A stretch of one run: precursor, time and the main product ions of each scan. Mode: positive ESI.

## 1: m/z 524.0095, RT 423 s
470.001 : 292
468.016 : 269
425.184 : 263
425.011 : 514
423.027 : 297
405.018 : 280
404.990 : 286
335.986 : 263
335.028 : 280
334.986 : 1000
333.055 : 349
332.094 : 309
332.014 : 314
331.102 : 263
328.988 : 286
327.990 : 263
320.002 : 292
284.977 : 274
254.044 : 406
240.124 : 303
238.963 : 514
238.039 : 383
235.051 : 297
234.034 : 269
232.980 : 292
229.964 : 309
223.922 : 274
221.982 : 349
211.984 : 274
206.042 : 280
205.033 : 360
202.977 : 286
195.063 : 297
192.002 : 269
181.978 : 292
79.096 : 332

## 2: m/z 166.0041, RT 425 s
162.994 : 380
150.961 : 287
147.932 : 300
146.013 : 340
144.980 : 260
144.012 : 320
143.004 : 227
140.980 : 287
137.021 : 280
134.004 : 1000
132.019 : 160
130.993 : 260
127.977 : 233
126.969 : 327
124.987 : 667
122.973 : 167
120.003 : 353
115.994 : 287
113.961 : 220
111.000 : 400
100.932 : 173
92.986 : 293
73.077 : 260

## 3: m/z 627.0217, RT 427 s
534.498 : 185
530.997 : 279
498.905 : 208
438.977 : 1000
438.060 : 230
437.467 : 166
436.972 : 312
435.495 : 201
434.993 : 393
433.980 : 409
433.494 : 166
432.997 : 195
432.000 : 302
431.501 : 169
420.975 : 182
409.480 : 169
372.984 : 169
356.996 : 237
344.030 : 162
343.050 : 218
339.974 : 172
339.054 : 205
338.981 : 162
336.981 : 172
335.981 : 295
334.982 : 305
308.026 : 169
305.056 : 162
304.994 : 172
264.966 : 260
248.970 : 214
242.995 : 198
239.974 : 302
224.962 : 192
199.002 : 347
188.970 : 162

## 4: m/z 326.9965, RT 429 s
325.205 : 427
307.945 : 331
305.980 : 395
269.197 : 357
265.034 : 306
258.967 : 395
249.186 : 274
249.127 : 388
249.029 : 312
248.993 : 446
246.950 : 280
239.989 : 1000
221.977 : 318
216.984 : 401
215.006 : 293
210.972 : 363
209.010 : 382
208.143 : 299
196.090 : 287
188.030 : 382
184.081 : 306
181.983 : 293
176.109 : 331
173.037 : 306
170.993 : 280
162.094 : 274
158.995 : 369
147.087 : 274
143.002 : 318
140.960 : 306
137.098 : 287
134.992 : 331
134.107 : 299
132.102 : 318
102.088 : 287
73.065 : 318

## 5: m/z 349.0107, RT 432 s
346.920 : 240
333.171 : 218
330.985 : 391
313.137 : 262
308.088 : 213
290.048 : 209
287.952 : 204
283.050 : 276
263.008 : 236
258.001 : 284
256.050 : 222
255.068 : 204
248.980 : 218
245.147 : 258
242.146 : 204
241.985 : 253
239.984 : 1000
235.018 : 213
230.980 : 586
222.013 : 227
221.007 : 249
220.141 : 209
212.013 : 213
208.967 : 236
205.995 : 258
189.131 : 244
178.090 : 267
175.028 : 227
174.993 : 351
168.984 : 391
167.985 : 258
165.011 : 209
156.982 : 222
145.025 : 222
142.090 : 307
102.873 : 204

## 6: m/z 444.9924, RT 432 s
444.988 : 758
349.057 : 465
340.983 : 485
336.997 : 657
335.999 : 576
329.006 : 717
327.288 : 525
326.997 : 1000
319.102 : 505
293.120 : 535
291.000 : 485
286.059 : 596
264.057 : 475
263.986 : 525
261.118 : 495
257.092 : 535
255.035 : 596
255.008 : 495
254.044 : 596
253.081 : 525
251.020 : 545
248.989 : 545
241.111 : 576
215.015 : 838
211.033 : 475
184.975 : 657
184.084 : 758
182.985 : 545
172.100 : 465
166.973 : 505
158.948 : 556
148.945 : 838
143.002 : 444
138.972 : 869
127.041 : 475
122.975 : 515

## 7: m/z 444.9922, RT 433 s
441.967 : 275
415.383 : 271
414.994 : 245
396.935 : 301
379.122 : 250
363.983 : 255
348.963 : 286
347.976 : 322
337.054 : 316
336.007 : 418
334.980 : 245
329.100 : 316
328.988 : 475
326.990 : 1000
322.953 : 240
305.007 : 281
303.980 : 347
299.091 : 271
285.017 : 306
254.029 : 260
253.034 : 322
245.041 : 337
226.078 : 235
223.993 : 281
220.974 : 235
210.956 : 250
208.990 : 260
196.968 : 235
190.953 : 296
182.998 : 250
175.982 : 281
173.983 : 240
155.996 : 275
145.968 : 271
73.011 : 260
67.896 : 240

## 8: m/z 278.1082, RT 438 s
276.167 : 440
262.080 : 486
261.166 : 532
261.012 : 404
252.098 : 431
248.995 : 1000
248.944 : 495
244.075 : 486
232.952 : 587
230.981 : 716
230.111 : 523
223.018 : 440
220.003 : 542
216.936 : 624
212.012 : 532
208.981 : 449
207.982 : 404
200.079 : 440
199.979 : 459
199.100 : 395
198.973 : 615
194.137 : 422
190.086 : 413
189.996 : 404
186.990 : 771
173.978 : 542
173.126 : 413
172.092 : 459
163.045 : 404
161.119 : 449
161.010 : 422
153.966 : 542
144.973 : 486
113.028 : 413
110.972 : 422
99.999 : 550

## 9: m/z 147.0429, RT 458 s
147.041 : 271
144.977 : 483
142.985 : 775
134.971 : 351
134.948 : 344
134.005 : 351
133.979 : 993
130.010 : 271
126.968 : 232
125.003 : 384
124.971 : 424
123.982 : 146
123.074 : 391
123.019 : 411
118.152 : 119
115.971 : 1000
106.965 : 828
104.009 : 271
97.957 : 318
94.977 : 285
88.962 : 219

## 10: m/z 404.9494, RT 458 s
403.253 : 414
403.092 : 457
387.046 : 388
385.081 : 474
382.899 : 396
380.886 : 431
371.254 : 500
363.984 : 396
357.078 : 483
340.917 : 379
340.227 : 491
338.926 : 379
322.793 : 483
317.970 : 388
314.999 : 388
308.071 : 543
299.955 : 396
298.095 : 535
285.978 : 440
266.042 : 388
262.944 : 509
250.976 : 422
241.976 : 379
241.105 : 448
241.024 : 396
231.928 : 414
215.014 : 1000
212.922 : 655
212.003 : 440
196.918 : 388
195.968 : 405
154.989 : 491
150.100 : 379
143.002 : 379
108.040 : 491
100.071 : 422

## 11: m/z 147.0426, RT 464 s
143.983 : 249
142.984 : 1000
135.985 : 89
134.940 : 668
133.977 : 604
129.012 : 207
128.987 : 249
126.971 : 231
125.882 : 71
124.974 : 284
120.011 : 284
115.964 : 260
107.966 : 254
106.964 : 379
97.003 : 237
53.897 : 35

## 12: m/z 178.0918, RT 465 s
171.985 : 385
167.030 : 451
163.061 : 443
160.995 : 385
159.013 : 475
158.964 : 410
158.079 : 394
158.002 : 434
155.079 : 394
152.950 : 410
143.008 : 1000
140.989 : 344
140.010 : 418
139.967 : 451
138.958 : 344
135.046 : 492
134.045 : 541
134.005 : 524
133.980 : 426
133.026 : 377
133.006 : 344
130.090 : 779
129.125 : 402
122.948 : 344
121.991 : 344
120.005 : 475
116.925 : 369
116.089 : 426
115.990 : 353
110.007 : 492
109.103 : 492
104.050 : 443
102.960 : 459
102.003 : 434
100.011 : 451
59.908 : 394

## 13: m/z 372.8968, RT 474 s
372.894 : 500
371.136 : 474
365.449 : 509
364.147 : 412
363.184 : 412
354.041 : 465
350.068 : 438
336.885 : 588
326.785 : 456
318.867 : 1000
309.031 : 404
306.962 : 500
299.026 : 482
297.923 : 518
294.941 : 421
293.952 : 395
292.923 : 509
289.168 : 404
276.075 : 404
272.971 : 386
271.043 : 482
265.008 : 438
260.011 : 438
255.949 : 421
248.014 : 526
245.929 : 553
239.991 : 456
227.963 : 456
226.955 : 518
209.991 : 482
191.941 : 526
187.085 : 395
168.989 : 438
136.935 : 404
110.968 : 404
97.887 : 386

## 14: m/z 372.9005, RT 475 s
372.905 : 553
371.100 : 279
358.192 : 302
355.887 : 452
354.892 : 1000
346.858 : 262
336.887 : 346
333.992 : 240
331.946 : 246
330.918 : 262
326.912 : 475
318.867 : 447
317.074 : 330
315.868 : 257
308.906 : 257
297.927 : 302
292.087 : 235
288.996 : 246
286.019 : 251
285.904 : 257
267.972 : 302
267.064 : 296
247.973 : 235
230.994 : 302
219.069 : 246
214.077 : 307
212.921 : 240
204.917 : 274
199.019 : 307
175.000 : 246
157.014 : 240
150.064 : 330
136.067 : 246
134.086 : 246
132.070 : 262

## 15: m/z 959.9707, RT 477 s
959.985 : 1000
958.249 : 340
958.046 : 310
946.859 : 110
940.006 : 320
924.047 : 290
912.580 : 350
866.861 : 270
863.048 : 280
861.162 : 350
850.453 : 300
822.984 : 160
822.853 : 340
797.902 : 410
790.902 : 420
789.924 : 320
661.998 : 410
615.091 : 270
512.187 : 460
423.128 : 270
420.147 : 240
413.121 : 390
322.143 : 60
273.090 : 350
268.939 : 190
182.080 : 240
139.000 : 100
77.025 : 330

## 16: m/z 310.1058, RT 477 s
308.165 : 409
308.125 : 739
300.909 : 417
294.917 : 1000
290.136 : 409
288.955 : 443
286.927 : 365
286.897 : 461
282.906 : 661
278.897 : 383
269.977 : 513
265.251 : 391
262.061 : 530
261.181 : 391
261.022 : 443
260.082 : 504
259.060 : 478
258.894 : 478
257.985 : 391
257.931 : 400
239.930 : 452
234.074 : 461
230.770 : 452
212.042 : 417
204.083 : 365
194.906 : 487
184.035 : 400
180.954 : 391
171.016 : 365
156.068 : 391
141.007 : 530
140.029 : 374
127.041 : 452
120.051 : 426
113.039 : 443
104.070 : 391

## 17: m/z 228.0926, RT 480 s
228.091 : 829
215.961 : 441
212.921 : 441
209.917 : 432
209.125 : 406
207.997 : 406
205.142 : 459
203.003 : 432
200.957 : 387
200.022 : 504
190.003 : 387
186.129 : 459
186.097 : 387
184.967 : 1000
180.137 : 396
179.921 : 414
176.996 : 378
175.029 : 432
173.024 : 504
168.003 : 396
166.958 : 496
166.091 : 622
163.935 : 423
163.058 : 549
158.967 : 549
156.981 : 522
148.945 : 369
144.010 : 369
143.030 : 459
140.033 : 487
122.975 : 414
120.955 : 414
116.069 : 469
114.052 : 387
113.037 : 396
97.873 : 441

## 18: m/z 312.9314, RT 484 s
303.065 : 443
301.993 : 374
297.923 : 344
296.161 : 366
295.921 : 389
294.917 : 1000
291.017 : 351
280.949 : 519
280.173 : 344
277.911 : 748
276.903 : 954
269.915 : 389
269.879 : 435
261.112 : 397
258.899 : 519
255.046 : 382
252.923 : 382
250.897 : 458
232.091 : 435
230.890 : 366
228.888 : 351
223.033 : 344
221.989 : 351
216.068 : 397
203.921 : 504
198.013 : 427
192.065 : 534
159.010 : 405
157.016 : 420
156.975 : 405
155.046 : 344
155.002 : 336
153.032 : 336
134.065 : 511
123.043 : 374
100.904 : 351

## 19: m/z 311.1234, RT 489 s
296.161 : 268
294.946 : 290
294.916 : 1000
290.030 : 305
286.964 : 263
282.017 : 279
277.906 : 247
276.912 : 442
270.997 : 247
270.909 : 242
269.017 : 284
266.083 : 242
265.276 : 279
264.909 : 268
263.902 : 268
261.919 : 247
258.895 : 253
257.918 : 263
253.920 : 247
252.935 : 247
248.897 : 453
247.031 : 258
246.978 : 247
242.948 : 279
238.988 : 326
232.131 : 258
226.949 : 258
224.252 : 247
217.955 : 253
216.045 : 274
205.013 : 274
194.093 : 268
191.932 : 284
191.022 : 311
177.894 : 274
114.053 : 268

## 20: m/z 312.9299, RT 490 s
312.926 : 353
296.144 : 237
294.985 : 247
294.918 : 605
291.981 : 305
291.044 : 258
286.048 : 353
285.890 : 242
277.907 : 284
276.942 : 232
276.910 : 1000
276.002 : 279
268.998 : 232
266.015 : 263
263.118 : 232
262.992 : 295
260.910 : 247
258.897 : 242
247.964 : 290
245.929 : 226
240.941 : 268
221.954 : 311
218.011 : 237
194.911 : 279
192.967 : 232
192.065 : 290
187.072 : 242
175.005 : 253
171.959 : 279
168.986 : 237
159.008 : 237
156.976 : 337
152.996 : 405
151.008 : 290
140.071 : 290
96.081 : 290

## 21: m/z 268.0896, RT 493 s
266.103 : 573
264.908 : 891
256.051 : 781
248.957 : 622
245.895 : 549
240.028 : 573
235.070 : 708
234.954 : 513
223.087 : 513
222.027 : 793
221.001 : 488
214.921 : 488
212.013 : 695
210.017 : 647
208.941 : 513
207.847 : 525
206.011 : 659
201.044 : 549
199.045 : 500
198.957 : 537
197.083 : 513
197.058 : 1000
186.955 : 610
181.051 : 720
180.948 : 488
179.918 : 610
176.906 : 598
164.057 : 549
163.088 : 561
158.017 : 622
156.959 : 732
152.956 : 732
147.000 : 476
136.008 : 683
134.947 : 598
119.036 : 598

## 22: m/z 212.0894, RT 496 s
200.942 : 283
198.139 : 226
193.958 : 448
193.130 : 226
186.021 : 264
184.965 : 226
182.037 : 278
180.086 : 250
174.963 : 297
173.032 : 302
172.970 : 255
169.033 : 231
164.978 : 250
164.947 : 231
163.960 : 458
162.107 : 250
159.001 : 316
156.997 : 288
155.979 : 260
154.957 : 241
151.994 : 292
150.962 : 264
149.989 : 509
143.988 : 264
142.985 : 283
135.939 : 226
134.982 : 283
134.937 : 222
133.979 : 1000
130.003 : 269
127.995 : 264
124.974 : 481
122.083 : 255
118.918 : 226
113.960 : 231
106.963 : 415

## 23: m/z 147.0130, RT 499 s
144.985 : 424
143.990 : 347
142.987 : 924
138.008 : 424
136.073 : 85
135.992 : 915
135.974 : 466
135.837 : 288
134.946 : 313
134.116 : 102
133.978 : 1000
131.087 : 339
130.007 : 534
126.992 : 424
125.974 : 483
124.975 : 898
123.019 : 432
122.004 : 441
120.033 : 407
118.064 : 390
116.984 : 356
116.962 : 415
116.097 : 161
116.031 : 602
115.965 : 525
112.073 : 390
112.001 : 390
110.995 : 390
107.055 : 144
101.995 : 398
97.957 : 398

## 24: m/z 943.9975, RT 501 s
943.989 : 1000
909.219 : 284
908.020 : 187
896.880 : 219
888.728 : 194
879.375 : 245
857.670 : 316
845.762 : 206
829.367 : 239
822.185 : 168
821.455 : 245
820.709 : 129
813.298 : 368
812.651 : 277
791.455 : 284
784.556 : 290
779.652 : 142
776.219 : 303
772.174 : 174
755.146 : 200
748.277 : 232
745.245 : 174
744.393 : 310
702.177 : 348
688.425 : 129
682.448 : 213
652.495 : 245
594.092 : 200
554.293 : 329
515.694 : 297
442.122 : 200
365.084 : 181
337.204 : 206
274.033 : 297
244.077 : 226
107.962 : 213

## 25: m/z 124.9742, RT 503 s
106.960 : 1000
106.059 : 322

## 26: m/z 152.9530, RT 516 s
152.950 : 611
146.993 : 353
142.982 : 468
141.950 : 309
138.948 : 374
136.937 : 345
135.943 : 338
135.029 : 180
134.940 : 770
133.987 : 410
132.907 : 223
131.016 : 302
128.957 : 237
122.853 : 130
122.011 : 410
119.964 : 439
118.117 : 288
116.937 : 1000
108.067 : 273
98.971 : 360
95.084 : 353
95.070 : 266
62.046 : 309
60.056 : 381

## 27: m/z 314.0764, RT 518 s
312.106 : 387
311.068 : 436
300.123 : 347
299.070 : 395
297.130 : 355
295.932 : 532
294.978 : 395
294.916 : 1000
288.904 : 331
277.908 : 492
276.967 : 411
276.909 : 589
274.918 : 427
271.937 : 508
267.896 : 363
267.060 : 395
264.957 : 484
259.898 : 371
258.897 : 411
257.053 : 395
251.908 : 436
250.947 : 411
242.852 : 411
235.054 : 403
231.047 : 403
230.042 : 371
228.071 : 419
221.045 : 452
220.120 : 403
207.987 : 427
206.991 : 371
203.013 : 387
136.979 : 452
134.957 : 387
111.997 : 323
110.974 : 347

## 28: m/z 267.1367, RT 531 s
251.054 : 446
250.078 : 565
248.954 : 478
242.982 : 500
241.945 : 489
241.917 : 543
241.086 : 489
237.105 : 696
233.150 : 489
232.948 : 652
225.001 : 630
222.983 : 533
220.968 : 782
208.070 : 576
207.994 : 511
201.947 : 435
201.013 : 576
200.929 : 489
197.056 : 946
195.023 : 554
194.063 : 456
182.902 : 446
179.043 : 1000
178.922 : 500
168.927 : 576
168.011 : 587
148.049 : 598
136.059 : 641
126.093 : 478
125.829 : 435
107.049 : 446

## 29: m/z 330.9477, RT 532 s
321.961 : 607
320.030 : 583
319.960 : 881
311.178 : 607
297.919 : 655
292.885 : 762
289.966 : 571
287.797 : 583
286.762 : 560
285.044 : 583
282.939 : 678
282.074 : 750
282.034 : 631
278.064 : 809
272.925 : 714
271.918 : 714
271.079 : 619
268.953 : 548
267.129 : 560
266.976 : 548
256.984 : 917
252.133 : 607
252.038 : 548
241.933 : 619
236.991 : 583
226.069 : 667
225.003 : 833
212.016 : 607
210.929 : 560
193.927 : 631
156.991 : 1000
145.035 : 571
144.958 : 524
123.041 : 583
113.962 : 548
101.022 : 619

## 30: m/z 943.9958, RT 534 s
944.003 : 1000
939.325 : 64
932.421 : 58
930.115 : 58
924.169 : 93
902.619 : 180
852.880 : 244
852.062 : 174
840.942 : 186
838.931 : 169
830.503 : 285
805.193 : 169
799.527 : 221
772.717 : 238
771.353 : 285
762.476 : 110
762.097 : 227
758.391 : 349
751.436 : 203
751.006 : 186
749.846 : 192
735.286 : 273
728.015 : 233
718.059 : 291
700.773 : 35
698.895 : 151
681.847 : 174
648.242 : 471
646.517 : 250
636.334 : 215
556.539 : 192
408.106 : 198
364.196 : 157
292.073 : 285
164.001 : 221
113.104 : 238

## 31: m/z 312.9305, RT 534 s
311.111 : 336
308.092 : 366
302.986 : 366
296.905 : 573
296.162 : 542
294.918 : 1000
293.151 : 344
289.977 : 412
283.141 : 336
277.938 : 359
272.936 : 351
272.023 : 351
263.952 : 336
263.886 : 412
262.941 : 420
244.905 : 382
242.001 : 374
238.958 : 450
236.918 : 473
236.068 : 321
232.992 : 336
222.930 : 412
208.008 : 351
202.929 : 351
196.068 : 336
188.099 : 321
175.113 : 359
174.992 : 382
174.059 : 344
172.909 : 366
159.104 : 443
151.010 : 435
146.047 : 359
124.950 : 321
113.104 : 328
96.994 : 481

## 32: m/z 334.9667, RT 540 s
333.117 : 432
330.346 : 441
317.954 : 865
316.959 : 748
314.865 : 478
312.059 : 432
310.985 : 450
310.912 : 504
308.057 : 567
302.993 : 450
298.945 : 865
294.918 : 496
289.043 : 469
282.134 : 450
277.919 : 441
276.092 : 577
273.945 : 514
270.951 : 1000
258.896 : 793
253.943 : 469
253.059 : 504
252.940 : 694
247.980 : 541
244.016 : 549
240.994 : 514
236.936 : 441
221.987 : 522
218.984 : 441
204.024 : 459
200.929 : 469
186.920 : 432
184.044 : 559
181.999 : 469
138.991 : 559
117.843 : 432
67.003 : 459

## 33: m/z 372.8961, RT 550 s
367.364 : 546
360.993 : 426
357.183 : 463
356.884 : 574
355.881 : 648
354.884 : 1000
344.982 : 417
343.915 : 454
330.910 : 444
330.201 : 556
330.085 : 556
327.662 : 546
319.984 : 417
318.861 : 778
316.847 : 435
315.945 : 463
315.122 : 481
315.083 : 426
311.922 : 426
306.882 : 417
302.913 : 454
302.052 : 454
294.917 : 435
293.022 : 463
283.113 : 463
275.014 : 444
261.864 : 537
248.985 : 454
247.898 : 444
219.045 : 444
213.054 : 454
188.969 : 491
178.048 : 444
167.081 : 407
152.089 : 463
98.972 : 491

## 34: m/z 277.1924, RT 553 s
270.045 : 325
263.059 : 350
257.003 : 337
252.000 : 362
251.937 : 380
248.939 : 350
243.966 : 399
236.947 : 472
234.949 : 1000
233.958 : 411
233.919 : 362
229.973 : 368
228.122 : 350
227.090 : 337
227.027 : 350
227.006 : 350
226.012 : 325
225.911 : 356
221.033 : 325
216.941 : 687
214.100 : 386
213.934 : 337
203.008 : 337
201.987 : 405
194.909 : 570
193.006 : 344
182.950 : 350
182.037 : 331
180.943 : 528
180.065 : 344
176.056 : 362
162.127 : 331
138.054 : 356
134.939 : 411
109.896 : 337
98.982 : 362

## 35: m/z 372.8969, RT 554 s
368.863 : 329
356.858 : 449
355.886 : 487
354.881 : 1000
338.081 : 361
336.881 : 487
332.967 : 361
328.862 : 310
326.910 : 316
326.817 : 316
317.839 : 279
313.120 : 323
310.368 : 342
306.777 : 374
302.055 : 316
299.913 : 342
297.899 : 316
293.931 : 285
287.001 : 354
284.802 : 297
276.964 : 297
275.005 : 279
274.023 : 279
270.052 : 354
268.020 : 335
251.905 : 348
247.038 : 304
246.032 : 279
236.979 : 291
209.058 : 279
205.016 : 475
198.959 : 494
180.947 : 285
170.058 : 323
169.048 : 380
156.991 : 291

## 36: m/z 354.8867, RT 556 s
331.916 : 372
320.864 : 487
319.092 : 434
316.885 : 487
315.854 : 398
313.159 : 416
312.934 : 504
308.148 : 442
303.177 : 372
295.044 : 407
291.187 : 434
284.917 : 540
281.006 : 398
273.912 : 478
270.850 : 389
266.126 : 620
258.949 : 345
258.094 : 416
257.083 : 398
255.053 : 442
248.945 : 460
240.950 : 469
234.994 : 381
234.969 : 381
232.992 : 363
230.921 : 1000
229.039 : 407
222.998 : 354
217.081 : 345
212.914 : 345
210.998 : 549
206.957 : 425
153.052 : 478
138.052 : 460
128.067 : 354
114.069 : 398

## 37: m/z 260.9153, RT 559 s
252.010 : 769
248.992 : 692
248.145 : 628
246.043 : 744
245.294 : 667
241.114 : 603
241.015 : 756
234.947 : 910
228.901 : 590
226.922 : 820
223.866 : 667
223.018 : 590
221.930 : 667
219.923 : 615
218.913 : 692
215.076 : 590
214.067 : 731
198.955 : 820
198.932 : 628
185.048 : 1000
183.930 : 731
182.982 : 718
182.964 : 859
177.047 : 628
174.009 : 833
172.982 : 590
168.984 : 590
166.074 : 705
163.960 : 667
160.010 : 705
156.984 : 846
151.972 : 667
133.982 : 833
129.131 : 577
118.925 : 667
114.066 : 680

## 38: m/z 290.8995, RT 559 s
289.151 : 292
288.965 : 357
277.190 : 604
276.902 : 318
276.148 : 532
271.082 : 292
270.968 : 390
267.890 : 364
266.025 : 331
262.029 : 305
259.082 : 390
248.026 : 286
245.176 : 325
244.950 : 325
244.062 : 643
235.006 : 318
234.942 : 474
233.910 : 364
230.140 : 442
229.910 : 312
229.012 : 286
226.955 : 338
225.006 : 318
223.143 : 571
219.104 : 325
217.028 : 344
216.932 : 364
206.116 : 1000
175.081 : 286
173.965 : 312
165.039 : 357
161.063 : 299
149.059 : 351
129.104 : 299
107.048 : 734
94.933 : 325

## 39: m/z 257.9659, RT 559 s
249.127 : 672
241.942 : 434
238.058 : 460
237.944 : 407
236.943 : 469
235.961 : 434
234.960 : 540
231.943 : 478
230.936 : 531
229.010 : 672
223.928 : 522
221.927 : 425
220.954 : 434
219.048 : 425
217.034 : 496
215.130 : 451
210.957 : 434
210.245 : 389
208.011 : 425
203.913 : 558
198.934 : 1000
191.942 : 566
188.969 : 416
179.998 : 487
175.911 : 407
172.971 : 894
164.927 : 513
145.028 : 381
140.033 : 549
138.958 : 478
133.966 : 478
121.025 : 407
116.048 : 381
115.962 : 434
115.056 : 416
110.069 : 407

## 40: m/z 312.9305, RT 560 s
303.159 : 235
300.906 : 348
296.914 : 428
294.918 : 829
290.888 : 337
284.054 : 283
281.890 : 257
277.919 : 289
277.901 : 235
276.904 : 1000
272.942 : 257
266.246 : 305
265.018 : 273
264.933 : 273
260.897 : 417
260.037 : 342
258.928 : 305
258.901 : 283
257.893 : 283
254.881 : 235
250.875 : 267
244.936 : 257
238.042 : 241
231.958 : 262
229.012 : 294
226.081 : 262
223.012 : 278
218.883 : 278
212.935 : 241
210.787 : 251
208.927 : 326
200.030 : 315
174.096 : 305
151.091 : 267
136.048 : 262
135.048 : 294

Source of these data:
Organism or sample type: Mus musculus
Acquired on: maXis
Material: feces
Project: Autism MIA mouse model 20140808
Tags: proteomics
MassIVE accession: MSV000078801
